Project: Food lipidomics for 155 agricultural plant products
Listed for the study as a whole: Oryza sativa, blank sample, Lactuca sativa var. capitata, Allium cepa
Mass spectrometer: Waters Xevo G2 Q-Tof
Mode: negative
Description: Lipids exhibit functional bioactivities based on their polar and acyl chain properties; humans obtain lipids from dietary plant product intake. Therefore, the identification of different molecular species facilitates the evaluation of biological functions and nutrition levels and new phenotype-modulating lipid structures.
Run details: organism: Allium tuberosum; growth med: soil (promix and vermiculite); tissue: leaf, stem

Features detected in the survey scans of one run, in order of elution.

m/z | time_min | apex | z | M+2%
132.867 | 1.93 | 2.2e2 | - | -
210.948 | 1.93 | 3.0e2 | - | -
322.724 | 1.94 | 3.0e2 | - | -
865.497 | 1.94 | 2.7e2 | - | -
102.948 | 1.94 | 2.0e2 | - | -
263.892 | 1.95 | 3.7e2 | - | -
758.404 | 1.95 | 2.9e2 | - | -
303.943 | 1.95 | 2.8e2 | - | -
540.333 | 1.96 | 4.6e2 | - | -
341.052 | 1.96 | 2.0e2 | - | -
722.412 | 1.96 | 4.8e2 | - | -
257.819 | 1.96 | 4.8e2 | - | -
769.442 | 1.96 | 3.6e2 | - | -
320.720 | 1.96 | 4.0e2 | - | -
144.879 | 1.97 | 3.8e2 | - | -
322.711 | 1.97 | 6.0e2 | - | -
162.839 | 1.97 | 2.2e2 | - | -
122.033 | 1.98 | 5.2e2 | - | -
713.422 | 1.98 | 3.2e2 | - | -
303.943 | 1.98 | 2.3e2 | - | -
324.706 | 1.98 | 2.2e2 | - | -
116.927 | 1.99 | 3.6e2 | - | -
137.008 | 1.99 | 2.0e2 | - | -
650.405 | 1.99 | 5.7e2 | - | -
160.839 | 2.00 | 6.8e2 | - | -
206.972 | 2.00 | 2.5e2 | - | -
134.035 | 2.00 | 2.1e2 | - | -
668.415 | 2.00 | 5.3e2 | - | -
714.422 | 2.00 | 3.3e2 | - | -
715.410 | 2.01 | 3.8e2 | - | -
162.842 | 2.01 | 3.8e2 | - | -
669.458 | 2.01 | 3.6e2 | - | -
671.458 | 2.01 | 3.3e2 | - | -
769.418 | 2.01 | 2.6e2 | - | -
731.416 | 2.01 | 2.0e2 | - | -
299.868 | 2.02 | 2.6e2 | - | -
663.433 | 2.02 | 2.1e2 | - | -
730.396 | 2.02 | 2.5e2 | - | -
695.464 | 2.03 | 4.5e2 | - | -
782.448 | 2.04 | 5.8e2 | - | -
691.447 | 2.04 | 2.5e2 | - | -
162.837 | 2.04 | 2.4e2 | - | -
705.399 | 2.04 | 3.5e2 | - | -
693.456 | 2.05 | 2.8e2 | - | -
123.055 | 2.05 | 2.3e2 | - | -
158.975 | 2.05 | 8.2e2 | - | -
162.840 | 2.05 | 7.3e2 | - | -
322.709 | 2.05 | 7.0e2 | - | -
223.837 | 2.05 | 2.7e2 | - | -
658.416 | 2.05 | 2.4e2 | - | -
798.449 | 2.06 | 3.6e2 | - | -
199.800 | 2.07 | 2.5e2 | - | -
703.376 | 2.07 | 2.4e2 | - | -
771.438 | 2.07 | 3.4e2 | - | -
324.712 | 2.07 | 3.1e2 | - | -
197.805 | 2.07 | 5.7e2 | - | -
178.973 | 2.07 | 3.2e2 | - | -
210.950 | 2.07 | 3.0e2 | - | -
907.478 | 2.08 | 4.3e2 | - | -
322.718 | 2.08 | 4.1e2 | - | -
263.883 | 2.08 | 3.6e2 | - | -
297.869 | 2.08 | 2.2e2 | - | -
714.420 | 2.09 | 4.5e2 | - | -
142.883 | 2.09 | 2.4e2 | - | -
158.976 | 2.09 | 5.5e2 | - | -
782.455 | 2.09 | 3.2e2 | - | -
832.474 | 2.09 | 2.5e2 | - | -
194.079 | 2.09 | 2.2e2 | - | -
186.856 | 2.09 | 2.0e2 | - | -
928.511 | 2.10 | 2.8e2 | - | -
160.842 | 2.11 | 3.2e2 | - | -
927.494 | 2.11 | 4.9e2 | - | -
768.446 | 2.12 | 3.7e2 | - | -
324.716 | 2.12 | 2.4e2 | - | -
769.443 | 2.12 | 5.7e2 | - | -
669.460 | 2.12 | 3.9e2 | - | -
691.446 | 2.12 | 3.4e2 | - | -
805.505 | 2.13 | 7.5e2 | - | -
777.442 | 2.13 | 4.7e2 | - | -
263.890 | 2.13 | 3.2e2 | - | -
673.249 | 2.14 | 4.5e2 | - | -
851.524 | 2.14 | 4.4e2 | 1 | -
199.806 | 2.14 | 3.9e2 | - | -
841.486 | 2.14 | 2.6e2 | - | -
724.352 | 2.15 | 2.7e2 | - | -
627.366 | 2.16 | 3.6e2 | - | -
678.373 | 2.16 | 2.6e2 | - | -
739.429 | 2.18 | 5.8e2 | - | -
865.500 | 2.18 | 2.5e2 | 1 | -
675.390 | 2.19 | 2.3e2 | - | -
401.085 | 2.20 | 5.5e2 | - | -
740.423 | 2.21 | 4.1e2 | - | -
142.882 | 2.22 | 3.2e2 | - | -
259.819 | 2.22 | 2.6e2 | - | -
696.464 | 2.22 | 2.5e2 | - | -
199.803 | 2.22 | 4.0e2 | - | -
921.500 | 2.22 | 3.4e2 | - | -
160.843 | 2.22 | 2.6e2 | - | -
650.399 | 2.23 | 4.7e2 | - | -
493.292 | 2.23 | 4.3e2 | - | -
195.810 | 2.23 | 4.3e2 | - | -
612.383 | 2.23 | 3.3e2 | - | -
257.822 | 2.23 | 3.2e2 | - | -
263.891 | 2.23 | 2.8e2 | - | -
761.416 | 2.23 | 2.2e2 | - | -
672.467 | 2.23 | 2.9e2 | - | -
320.718 | 2.23 | 2.4e2 | - | -
762.415 | 2.24 | 4.8e2 | - | -
299.866 | 2.24 | 2.9e2 | - | -
221.843 | 2.25 | 7.6e2 | - | -
761.432 | 2.25 | 3.2e2 | - | -
195.808 | 2.25 | 6.9e2 | - | -
687.381 | 2.25 | 6.3e2 | - | -
199.807 | 2.25 | 3.4e2 | - | -
222.835 | 2.26 | 4.0e2 | - | -
255.823 | 2.26 | 4.4e2 | - | -
691.448 | 2.26 | 3.2e2 | - | -
695.475 | 2.27 | 5.0e2 | - | -
137.006 | 2.27 | 2.4e2 | - | -
210.948 | 2.27 | 2.0e2 | - | -
158.974 | 2.28 | 7.7e2 | - | -
187.947 | 2.29 | 7.6e2 | - | -
611.383 | 2.29 | 4.7e2 | - | -
812.508 | 2.29 | 5.1e2 | - | -
263.886 | 2.29 | 3.6e2 | - | -
322.718 | 2.29 | 3.1e2 | - | -
257.819 | 2.30 | 5.6e2 | - | -
297.874 | 2.30 | 2.4e2 | - | -
783.454 | 2.30 | 3.2e2 | - | -
746.416 | 2.30 | 2.5e2 | - | -
199.805 | 2.30 | 4.9e2 | - | -
611.373 | 2.31 | 2.5e2 | - | -
707.444 | 2.31 | 6.1e2 | - | -
867.423 | 2.31 | 5.3e2 | - | -
805.418 | 2.32 | 4.8e2 | - | -
101.932 | 2.32 | 2.5e2 | - | -
783.463 | 2.32 | 2.3e2 | - | -
792.469 | 2.32 | 3.1e2 | - | -
160.844 | 2.32 | 2.7e2 | - | -
407.316 | 2.32 | 2.4e2 | - | -
177.901 | 2.32 | 2.0e2 | - | -
223.840 | 2.33 | 2.1e2 | - | -
768.473 | 2.33 | 2.0e2 | - | -
195.812 | 2.33 | 5.8e2 | - | -
689.418 | 2.33 | 2.4e2 | - | -
792.449 | 2.33 | 2.1e2 | - | -
197.810 | 2.33 | 6.8e2 | - | -
1013.574 | 2.33 | 4.4e2 | - | -
806.402 | 2.33 | 3.5e2 | - | -
259.822 | 2.33 | 2.8e2 | - | -
767.457 | 2.34 | 3.5e2 | - | -
756.435 | 2.34 | 3.4e2 | - | -
162.839 | 2.34 | 2.4e2 | - | -
695.474 | 2.35 | 3.8e2 | - | -
746.468 | 2.35 | 2.4e2 | - | -
671.467 | 2.35 | 5.6e2 | - | -
1012.559 | 2.35 | 2.4e2 | - | -
261.894 | 2.36 | 4.7e2 | - | -
320.715 | 2.36 | 4.4e2 | - | -
406.153 | 2.36 | 4.1e2 | - | -
406.143 | 2.36 | 4.2e2 | - | -
322.718 | 2.36 | 3.3e2 | - | -
879.431 | 2.37 | 3.8e2 | - | -
162.843 | 2.37 | 2.1e2 | - | -
870.494 | 2.37 | 3.7e2 | - | -
783.445 | 2.37 | 3.0e2 | - | -
803.478 | 2.38 | 3.7e2 | - | -
199.801 | 2.38 | 5.1e2 | - | -
659.415 | 2.38 | 4.3e2 | - | -
757.416 | 2.38 | 3.9e2 | - | -
1013.577 | 2.38 | 3.2e2 | - | -
257.822 | 2.39 | 5.8e2 | - | -
800.501 | 2.39 | 2.5e2 | - | -
783.470 | 2.39 | 7.6e2 | - | -
663.419 | 2.39 | 2.8e2 | - | -
770.438 | 2.40 | 2.5e2 | - | -
160.842 | 2.40 | 4.2e2 | - | -
821.506 | 2.40 | 3.4e2 | - | -
784.459 | 2.40 | 3.0e2 | - | -
162.840 | 2.41 | 2.8e2 | - | -
144.925 | 2.41 | 2.6e2 | - | -
693.443 | 2.41 | 3.4e2 | - | -
637.389 | 2.41 | 4.6e2 | - | -
714.408 | 2.41 | 4.4e2 | - | -
662.409 | 2.41 | 2.6e2 | - | -
799.476 | 2.42 | 5.7e2 | 1 | -
259.819 | 2.42 | 4.2e2 | - | -
854.495 | 2.42 | 3.5e2 | - | -
880.429 | 2.42 | 2.3e2 | - | -
320.711 | 2.42 | 3.1e2 | - | -
717.442 | 2.43 | 3.3e2 | - | -
669.448 | 2.43 | 4.9e2 | - | -
851.466 | 2.43 | 2.7e2 | - | -
853.470 | 2.44 | 4.9e2 | - | -
123.055 | 2.44 | 2.9e2 | - | -
672.474 | 2.44 | 2.2e2 | - | -
821.519 | 2.44 | 2.4e2 | - | -
1011.555 | 2.46 | 7.6e2 | - | -
847.489 | 2.46 | 3.6e2 | - | -
322.714 | 2.46 | 2.8e2 | - | -
